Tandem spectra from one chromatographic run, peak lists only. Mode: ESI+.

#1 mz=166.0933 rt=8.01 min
81.071 9
83.059 7
121.061 5
124.086 60
125.080 13
148.087 7
166.095 100

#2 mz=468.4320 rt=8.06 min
75.024 6
98.979 6
127.142 7
129.064 6
133.088 8
151.149 5
177.169 5
184.076 9
190.120 7
219.176 6
220.995 9
240.254 8
245.153 8
359.814 5
386.383 16
404.421 11
416.868 7
420.286 6
439.844 7
452.388 6
452.457 7
465.447 30
466.343 10
466.414 31
466.443 33
466.497 16
466.530 40
468.439 100

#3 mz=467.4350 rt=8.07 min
98.983 7
99.118 5
109.102 5
111.117 5
126.094 4
131.084 5
171.133 5
179.123 4
194.154 5
205.163 3
243.244 3
327.286 5
341.933 3
374.721 4
378.195 4
402.747 3
403.341 3
406.308 3
407.371 5
423.338 6
465.325 13
465.439 42
465.479 8
465.784 4
467.437 100

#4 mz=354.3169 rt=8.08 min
77.005 16
81.071 5
83.079 5
86.105 6
93.037 5
99.061 26
101.045 6
107.055 9
111.066 8
111.116 7
115.056 6
117.071 16
135.086 8
153.159 7
181.194 7
199.134 8
243.237 6
289.992 6
295.150 6
313.287 23
313.321 10
331.302 100
332.305 20
333.297 7
345.815 6
349.314 13
350.311 7
352.321 6

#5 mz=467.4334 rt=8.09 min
115.076 3
167.127 4
184.070 5
191.154 3
232.102 4
233.225 6
283.267 3
285.184 4
289.261 3
362.236 4
368.775 3
381.336 4
407.192 3
407.355 3
423.369 3
449.333 3
464.183 4
464.444 3
465.325 6
465.385 10
465.433 52
467.437 100

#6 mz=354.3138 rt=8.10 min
75.025 11
79.022 10
89.042 10
96.020 6
99.063 15
101.036 8
103.057 6
109.097 9
113.074 6
117.074 20
127.148 7
149.093 6
167.176 9
173.131 10
184.077 9
230.146 6
234.193 6
267.245 6
284.166 7
310.151 6
310.306 6
313.292 26
314.289 9
331.014 10
331.260 6
331.304 100
331.822 8
332.314 18

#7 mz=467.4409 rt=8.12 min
109.097 5
147.122 3
149.133 4
189.129 6
234.089 4
239.144 4
247.244 8
263.236 7
305.025 5
312.234 8
353.252 7
384.356 5
434.435 5
452.450 10
461.963 4
464.743 5
464.871 4
465.203 9
465.376 4
465.439 34
467.437 100

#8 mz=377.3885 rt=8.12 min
89.058 6
98.982 6
123.112 7
133.090 6
140.959 6
203.185 5
214.155 5
217.132 5
316.129 5
359.045 6
360.346 5
374.195 8
375.040 4
375.367 8
377.388 100

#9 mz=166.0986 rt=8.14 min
84.046 10
108.051 11
124.088 96
125.085 26
142.962 5
148.091 5
150.064 5
166.098 100

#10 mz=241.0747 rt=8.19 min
85.099 100
184.888 59
194.098 93
200.161 100
218.864 85
224.897 67
225.049 89

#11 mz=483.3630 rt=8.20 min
99.112 4
139.080 4
193.197 3
230.155 3
235.196 3
263.921 3
280.996 3
284.266 3
311.313 3
329.239 3
352.284 3
392.424 3
394.442 3
400.187 3
436.413 3
447.308 3
468.366 3
468.435 10
469.440 5
480.220 3
480.335 5
480.453 10
480.546 4
481.256 11
481.342 3
481.422 9
481.559 12
483.367 100

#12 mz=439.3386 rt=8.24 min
87.045 4
89.058 4
98.983 6
100.966 3
105.046 5
116.068 5
116.993 3
127.110 3
150.967 3
180.096 3
186.232 5
199.169 3
223.128 4
285.249 7
313.094 3
326.046 2
373.334 4
379.300 4
383.371 3
386.873 3
412.411 3
421.219 2
421.346 4
437.227 5
437.262 10
437.352 4
437.389 9
439.341 100

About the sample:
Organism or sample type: Homo sapiens
Acquired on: maXis impact HD
Preparation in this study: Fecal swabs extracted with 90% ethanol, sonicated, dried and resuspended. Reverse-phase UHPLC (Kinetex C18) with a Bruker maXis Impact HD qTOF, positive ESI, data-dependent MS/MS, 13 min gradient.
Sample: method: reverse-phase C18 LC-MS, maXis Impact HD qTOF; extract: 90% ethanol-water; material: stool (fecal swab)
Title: American Gut Phase 1 - Metabolomics
Keywords: human, stool, fecal, metabolome
